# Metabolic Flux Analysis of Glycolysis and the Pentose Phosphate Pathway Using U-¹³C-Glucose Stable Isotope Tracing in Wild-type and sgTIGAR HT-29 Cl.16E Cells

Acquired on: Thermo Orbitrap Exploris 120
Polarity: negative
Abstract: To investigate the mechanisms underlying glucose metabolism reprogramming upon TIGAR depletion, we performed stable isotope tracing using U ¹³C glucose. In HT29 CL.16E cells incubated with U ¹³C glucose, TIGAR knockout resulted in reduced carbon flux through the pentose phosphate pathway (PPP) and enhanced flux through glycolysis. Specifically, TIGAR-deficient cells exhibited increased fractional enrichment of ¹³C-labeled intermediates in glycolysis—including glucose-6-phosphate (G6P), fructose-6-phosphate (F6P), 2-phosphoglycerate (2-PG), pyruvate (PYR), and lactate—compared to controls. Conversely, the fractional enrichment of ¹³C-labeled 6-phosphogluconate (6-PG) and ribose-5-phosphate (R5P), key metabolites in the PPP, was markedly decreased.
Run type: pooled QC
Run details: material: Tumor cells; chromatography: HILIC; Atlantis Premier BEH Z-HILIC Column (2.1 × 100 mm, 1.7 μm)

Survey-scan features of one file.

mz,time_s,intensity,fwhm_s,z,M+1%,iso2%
822.932,20,1.7e5,2,-,-,-
436.951,20,1.6e5,2,-,-,-
351.233,20,1.5e5,2,-,-,-
623.065,20,1.2e6,2,1,29,90
848.534,20,1.2e6,1,1,47,-
443.247,20,1.1e6,2,1,38,-
245.895,20,9.5e5,2,-,-,-
543.296,20,9.1e5,2,1,42,-
242.176,20,8.8e5,3,-,-,-
165.041,20,7.0e5,3,-,-,-
297.047,20,5.5e5,3,-,-,-
149.010,20,4.9e5,2,-,-,-
209.949,20,4.6e5,2,-,-,-
425.306,20,4.0e5,2,-,-,-
627.062,20,3.5e5,2,-,-,-
534.263,20,1.8e5,2,-,-,-
291.091,20,1.6e5,1,-,-,-
146.863,20,1.5e5,2,-,-,-
860.534,21,1.2e6,1,1,52,-
434.266,21,1.2e6,2,1,22,-
91.022,21,8.5e5,3,-,-,-
373.045,21,4.8e5,4,-,-,-
862.446,21,4.7e5,1,-,-,-
157.123,21,4.5e5,2,-,-,-
628.036,21,4.1e5,2,-,-,-
402.135,21,3.8e5,2,-,-,-
468.970,21,3.6e5,1,-,-,-
375.185,21,3.5e5,2,-,-,-
298.129,21,3.4e5,1,-,-,-
313.078,21,3.3e5,2,-,-,-
186.113,21,2.9e5,1,-,-,-
216.880,21,2.6e5,2,-,-,-
219.175,21,2.5e5,2,-,-,-
163.840,21,1.3e5,2,-,-,-
92.025,21,1.3e5,2,-,-,-
321.207,21,1.3e6,2,-,-,-
550.282,21,6.3e5,1,-,-,-
507.287,21,5.9e5,1,-,-,-
865.502,21,5.7e5,2,-,-,-
792.489,21,5.6e5,1,-,-,-
558.261,21,5.6e5,2,-,-,-
417.322,21,5.2e5,2,1,27,-
389.291,21,4.5e5,1,-,-,-
567.286,21,4.4e5,2,-,-,-
126.905,21,4.3e5,1,-,-,-
626.039,21,4.2e5,2,-,-,-
570.260,21,4.1e5,1,-,-,-
413.196,21,3.6e5,1,-,-,-
225.008,21,3.4e5,1,-,-,-
96.020,21,3.0e5,2,-,-,-
447.064,21,2.5e5,2,-,-,-
80.917,21,2.2e5,1,-,-,-
221.155,22,1.2e6,3,-,-,-
911.346,22,1.2e6,1,1,49,64
311.296,22,1.0e6,3,-,-,-
425.057,22,9.1e5,3,-,-,-
905.346,22,8.5e5,2,-,-,-
907.346,22,7.2e5,2,-,-,-
791.486,22,6.9e5,3,-,-,-
427.053,22,6.3e5,3,-,-,-
564.261,22,5.6e5,1,-,-,-
561.287,22,5.2e5,2,-,-,-
359.165,22,5.1e5,2,-,-,-
418.973,22,4.6e5,2,-,-,-
89.024,22,2.7e5,2,-,-,-
211.134,22,1.0e6,2,-,-,-
765.263,22,1.0e6,1,-,-,-
337.311,22,9.3e5,2,-,-,-
658.515,22,9.2e5,1,-,-,-
224.028,22,8.7e5,5,-,-,-
225.025,22,5.8e5,5,-,-,-
121.271,22,3.2e5,2,-,-,-
307.264,22,8.8e5,2,-,-,-
472.060,22,8.5e5,2,-,-,-
753.296,22,7.2e5,2,1,59,-
852.610,22,6.5e5,3,-,-,-
154.990,22,4.4e5,1,-,-,-
121.016,22,3.7e5,3,-,-,-
729.296,23,1.2e6,2,1,47,76
295.296,23,1.1e6,4,-,-,-
309.174,23,1.1e6,3,-,-,-
737.232,23,9.2e5,2,1,62,105
279.163,23,9.0e5,2,-,-,-
289.087,23,7.8e5,2,-,-,-
630.485,23,7.3e5,2,-,-,-
727.280,23,6.7e5,2,-,-,-
295.264,23,6.0e5,3,-,-,-
395.245,23,6.0e5,2,-,-,-
277.181,23,5.8e5,2,-,-,-
719.486,23,5.2e5,2,-,-,-
284.259,23,5.1e5,2,-,-,-
298.072,23,5.1e5,3,-,-,-
145.027,23,4.3e5,7,-,-,-
347.203,23,1.1e6,2,-,-,-
203.074,23,1.0e6,5,-,-,-
717.471,23,1.0e6,3,1,49,-
705.296,23,9.6e5,2,-,-,-
353.200,23,8.6e5,2,-,-,-
75.700,23,7.4e5,2,-,-,-
898.578,23,6.5e5,6,-,-,-
293.289,23,5.9e5,4,-,-,-
80.002,23,5.6e5,4,-,-,-
1012.793,23,5.1e5,3,-,-,-
341.269,23,4.6e5,5,-,-,-
890.591,23,4.4e5,2,-,-,-
397.226,23,4.0e5,2,-,-,-
158.939,23,4.0e5,4,-,-,-
90.010,23,2.6e5,3,-,-,-
184.984,23,1.2e6,2,-,-,-
840.575,23,1.1e6,5,1,42,-
112.986,23,1.0e6,4,-,-,-
830.591,23,1.0e6,3,-,-,-
299.309,23,8.9e5,4,-,-,-
171.103,23,8.4e5,5,-,-,-
330.252,23,8.3e5,3,-,-,-
864.575,23,7.1e5,4,-,-,-
267.273,23,6.9e5,4,-,-,-
90.731,23,6.6e5,6,-,-,-
187.098,23,6.6e5,2,-,-,-
804.615,23,6.4e5,6,-,-,-
73.030,23,5.4e5,30,-,-,-
812.544,23,4.7e5,4,-,-,-
872.563,23,4.7e5,6,-,-,-
117.021,23,4.5e5,4,-,-,-
827.596,23,4.0e5,5,-,-,-
667.281,23,3.8e5,2,-,-,-
842.591,24,1.1e6,5,1,83,-
804.572,24,1.1e6,5,1,36,-
799.560,24,1.1e6,6,1,37,-
84.991,24,1.0e6,5,-,-,-
802.599,24,9.8e5,5,-,-,-
772.529,24,9.5e5,3,-,-,-
802.555,24,9.4e5,6,1,54,-
771.528,24,8.3e5,4,-,-,-
838.560,24,7.7e5,6,-,-,-
306.252,24,7.5e5,3,-,-,-
87.841,24,6.1e5,6,-,-,-
422.327,24,4.8e5,2,-,-,-
786.530,24,4.7e5,3,-,-,-
357.149,24,1.2e6,4,-,-,-
653.265,24,9.5e5,2,-,-,-
269.280,24,9.1e5,3,-,-,-
269.271,24,8.9e5,4,-,-,-
866.590,24,8.7e5,3,-,-,-
165.041,24,8.4e5,2,-,-,-
742.539,24,7.9e5,4,-,-,-
793.534,24,7.6e5,6,1,59,-
321.220,24,7.4e5,3,-,-,-
738.509,24,4.8e5,4,-,-,-
85.004,24,3.7e5,37,-,-,-
96.020,24,3.4e5,8,-,-,-
146.035,24,3.2e5,9,-,-,-
370.278,24,1.2e6,3,-,-,-
271.287,24,9.5e5,4,-,-,-
251.202,24,7.4e5,2,-,-,-
299.026,24,7.3e5,5,-,-,-
239.202,24,7.1e5,4,-,-,-
776.543,24,6.8e5,6,1,69,-
238.072,24,5.8e5,2,-,-,-
357.266,24,5.6e5,3,-,-,-
161.022,24,3.9e5,6,-,-,-
135.043,24,3.6e5,5,-,-,-
433.332,24,3.5e5,4,-,-,-
257.139,24,3.2e5,3,-,-,-
263.251,24,2.9e5,2,-,-,-
87.952,24,2.7e5,5,-,-,-
736.516,25,8.8e5,6,-,-,-
749.530,25,7.4e5,4,-,-,-
760.515,25,4.8e5,5,-,-,-
321.243,25,4.0e5,3,-,-,-
84.726,25,3.4e5,4,-,-,-
744.550,25,2.5e5,2,-,-,-
714.508,25,1.2e6,4,1,38,-
342.247,25,1.1e6,4,-,-,-
237.186,25,6.8e5,3,-,-,-
774.563,25,5.0e5,3,-,-,-
349.144,25,4.8e5,6,-,-,-
323.234,25,4.3e5,2,-,-,-
686.476,25,4.2e5,5,-,-,-
87.617,25,4.0e5,5,-,-,-
293.212,25,4.0e5,3,-,-,-
343.228,25,3.8e5,3,-,-,-
358.153,25,3.1e5,2,-,-,-
848.583,25,2.6e5,3,-,-,-
151.040,26,7.3e5,1,-,-,-
319.228,26,6.1e5,4,-,-,-
819.551,26,4.1e5,7,-,-,-
207.139,26,3.8e5,4,-,-,-
740.524,26,3.8e5,3,-,-,-
694.466,26,3.7e5,4,-,-,-
537.364,26,3.6e5,4,-,-,-
285.244,26,3.4e5,3,-,-,-
282.243,26,2.5e5,3,-,-,-
778.593,26,2.3e5,4,-,-,-
224.056,26,1.2e6,1,-,-,-
737.520,26,5.2e5,5,-,-,-
317.212,26,4.7e5,3,-,-,-
223.134,26,4.2e5,2,-,-,-
255.197,26,3.9e5,3,-,-,-
355.251,26,3.9e5,3,-,-,-
688.492,26,3.4e5,5,1,50,-
216.082,26,3.2e5,3,-,-,-
379.247,26,2.4e5,3,-,-,-
211.170,26,1.1e6,3,-,-,-
223.170,26,6.2e5,3,-,-,-
281.174,26,4.9e5,2,-,-,-
298.130,26,3.4e5,10,-,-,-
267.197,26,3.0e5,2,-,-,-
285.135,26,2.8e5,2,-,-,-
212.075,26,2.6e5,52,-,-,-
413.209,26,2.3e5,5,-,-,-
314.216,26,2.1e5,3,-,-,-
477.343,26,1.9e5,3,-,-,-
340.211,26,1.8e5,2,-,-,-
664.419,26,1.7e5,5,-,-,-
388.270,26,1.7e5,2,-,-,-
263.165,26,1.3e5,4,-,-,-
197.155,27,1.2e6,4,1,19,-
706.430,27,8.6e5,4,1,43,-
225.072,27,6.7e5,2,-,-,-
680.414,27,5.8e5,5,-,-,-
167.061,27,4.6e5,1,-,-,-
112.052,27,4.5e5,36,-,-,-
283.228,27,3.7e5,4,-,-,-
743.542,27,3.0e5,4,-,-,-
243.160,27,2.2e5,2,-,-,-
821.564,27,1.9e5,5,-,-,-
778.554,27,1.8e5,2,1,68,-
813.548,27,1.3e5,3,-,-,-
328.119,27,2.6e5,2,-,-,-
281.142,27,2.5e5,3,-,-,-
267.158,27,2.2e5,2,-,-,-
695.470,27,1.3e5,4,-,-,-
277.145,28,9.2e5,3,1,21,-
230.997,28,7.3e5,2,-,-,-
311.223,28,5.5e5,5,-,-,-
241.181,28,3.6e5,3,-,-,-
774.551,28,2.8e5,2,-,-,-
632.394,28,2.5e5,5,-,-,-
193.087,28,1.7e5,4,-,-,-
691.431,28,1.6e5,3,-,-,-
313.181,28,1.3e5,2,-,-,-
759.566,28,7.3e5,5,1,41,-
182.009,28,4.7e5,3,-,-,-
630.341,28,2.9e5,6,-,-,-
534.320,28,2.6e5,5,1,54,-
656.357,28,1.9e5,5,-,-,-
508.304,28,1.9e5,3,-,-,-
108.045,28,1.8e5,2,-,-,-
265.157,28,1.6e5,2,-,-,-
356.280,28,1.5e5,4,-,-,-
205.160,28,1.4e5,4,-,-,-
253.181,28,1.4e5,6,-,-,-
312.254,28,1.2e5,4,-,-,-
251.165,29,8.9e5,2,-,-,-
761.581,29,7.6e5,6,1,42,-
313.238,29,4.7e5,6,-,-,-
371.059,29,2.6e5,2,-,-,-
283.134,29,2.6e5,2,-,-,-
654.341,29,2.4e5,5,1,48,-
628.326,29,1.8e5,3,1,53,-
315.197,29,1.7e5,3,-,-,-
611.332,29,1.6e5,4,-,-,-
162.982,29,1.2e6,2,-,-,-
582.341,29,1.2e6,5,-,-,-
93.009,29,9.1e5,2,-,-,-
273.127,29,8.8e5,5,2,24,-
295.134,29,5.4e5,3,1,17,-
253.123,29,4.4e5,2,-,-,-
227.165,29,4.0e5,5,-,-,-
315.254,29,3.3e5,5,-,-,-
606.341,29,3.2e5,5,-,-,-
255.124,29,2.8e5,3,-,-,-
591.342,29,2.1e5,5,-,-,-
349.202,29,1.5e5,6,-,-,-
498.355,29,1.5e5,5,-,-,-
563.311,29,1.5e5,4,-,-,-
547.262,29,1.3e5,4,-,-,-
342.265,29,1.3e5,4,-,-,-
301.166,29,1.3e5,2,-,-,-
221.155,29,1.2e6,3,1,16,-
183.139,29,1.0e6,3,1,14,-
225.008,29,7.1e5,2,-,-,-
135.045,29,3.5e5,2,-,-,-
378.154,29,3.0e5,3,-,-,-
220.147,29,2.7e5,3,-,-,-
594.341,29,2.2e5,6,1,50,-
325.202,29,1.7e5,3,-,-,-
283.192,30,3.2e5,3,1,26,-
99.009,30,1.9e5,6,-,-,-
98.949,30,1.8e5,5,-,-,-
632.357,30,1.8e5,5,-,-,-
375.179,30,1.8e5,2,-,-,-
733.550,30,3.0e5,5,-,-,-
243.197,30,2.7e5,5,-,-,-
634.276,30,2.0e5,5,-,-,-
591.267,30,1.4e5,3,-,-,-
532.360,30,1.3e5,4,-,-,-
469.365,30,1.3e5,5,-,-,-
239.126,31,1.1e6,2,-,-,-
237.186,31,5.0e5,2,-,-,-
554.312,31,3.7e5,4,1,31,-
281.176,31,3.3e5,3,-,-,-
530.289,31,9.6e5,4,1,31,-
213.150,31,7.7e5,3,1,16,-
172.040,31,7.0e5,2,-,-,-
414.213,31,7.0e5,3,1,22,-
538.352,31,4.3e5,4,-,-,-
610.276,31,2.5e5,4,1,33,-
480.273,31,2.3e5,4,-,-,-
613.251,31,2.2e5,5,-,-,-
637.251,31,2.0e5,3,-,-,-
623.416,31,1.9e5,5,-,-,-
281.118,31,1.7e5,2,-,-,-
752.471,31,1.6e5,4,-,-,-
215.129,31,1.5e5,2,-,-,-
333.207,31,1.4e5,6,-,-,-
482.295,31,1.4e5,3,-,-,-
472.219,31,1.2e5,4,-,-,-
72.993,32,4.2e5,2,-,-,-
153.869,32,2.0e5,5,-,-,-
373.104,32,2.0e5,2,-,-,-
229.181,32,1.8e5,2,-,-,-
588.292,32,1.7e5,3,-,-,-
325.106,32,1.6e5,3,-,-,-
390.323,32,1.5e5,5,-,-,-
504.274,32,9.2e5,4,1,32,-
134.895,32,6.6e5,3,-,-,-
169.123,32,5.9e5,4,-,-,-
583.341,32,4.0e5,6,1,27,-
191.108,32,2.8e5,2,-,-,-
273.135,32,2.4e5,2,-,-,-
225.111,32,2.3e5,3,-,-,-
608.261,32,2.1e5,4,1,52,-
726.456,32,2.1e5,3,-,-,-
909.549,32,2.0e5,3,-,-,-
136.892,32,2.0e5,3,-,-,-
181.123,32,1.9e5,3,-,-,-
155.866,32,1.3e5,5,-,-,-
506.324,32,9.1e5,3,1,32,-
732.482,32,8.8e5,2,1,39,-
861.549,32,8.6e5,3,1,50,-
509.288,32,8.1e5,3,-,-,-
626.346,32,7.6e5,3,1,38,-
602.347,32,7.1e5,3,1,34,-
628.361,32,7.1e5,4,1,36,-
297.134,32,7.0e5,2,-,-,-
568.398,32,6.6e5,3,1,45,-
492.346,32,6.3e5,5,1,30,-
563.346,32,5.9e5,2,-,-,-
883.533,32,5.4e5,3,1,39,-
566.347,32,5.4e5,2,1,40,-
285.207,32,5.2e5,4,-,-,-
604.362,32,5.2e5,3,1,35,-
270.207,32,5.1e5,2,-,-,-
225.150,32,4.8e5,4,-,-,-
885.550,32,4.7e5,4,1,57,-
568.363,32,4.7e5,2,1,35,-
289.166,32,4.3e5,3,-,-,-
241.145,32,3.6e5,4,-,-,-
201.150,32,3.5e5,2,-,-,-
502.258,32,3.5e5,3,-,-,-
881.518,32,3.2e5,3,1,66,-
857.518,32,3.1e5,3,-,-,-
297.113,32,3.1e5,1,-,-,-
600.331,32,3.0e5,2,-,-,-
662.365,32,3.0e5,3,1,42,-
608.392,32,2.6e5,4,-,-,-
129.056,32,2.5e5,3,-,-,-
508.342,32,2.5e5,3,-,-,-
784.513,32,2.5e5,4,1,57,-
492.273,32,2.4e5,4,-,-,-
810.528,32,2.2e5,3,-,-,-
483.274,32,1.9e5,2,-,-,-
144.032,32,1.8e5,7,-,-,-
611.235,32,1.8e5,4,-,-,-
539.355,32,1.7e5,4,-,-,-
565.363,32,1.6e5,3,-,-,-
92.025,32,1.6e5,5,-,-,-
259.111,32,1.5e5,3,-,-,-
911.562,32,1.4e5,2,-,-,-
782.496,32,1.4e5,4,-,-,-
832.511,32,1.3e5,3,-,-,-
831.502,32,1.3e5,4,-,-,-
724.441,32,1.2e5,3,-,-,-
566.383,33,1.0e6,3,1,37,-
187.134,33,9.5e5,2,-,-,-
514.325,33,8.6e5,2,1,30,-
537.331,33,7.6e5,2,-,-,-
578.346,33,7.3e5,2,1,24,-
324.218,33,6.7e5,2,-,-,-
462.299,33,6.7e5,2,-,-,-
201.113,33,6.2e5,2,-,-,-
163.061,33,6.0e5,1,-,-,-
805.487,33,5.7e5,2,1,53,-
249.032,33,5.4e5,2,-,-,-
557.322,33,4.8e5,2,1,23,-
215.165,33,4.5e5,2,-,-,-
335.148,33,4.5e5,2,-,-,-
287.223,33,4.2e5,2,-,-,-
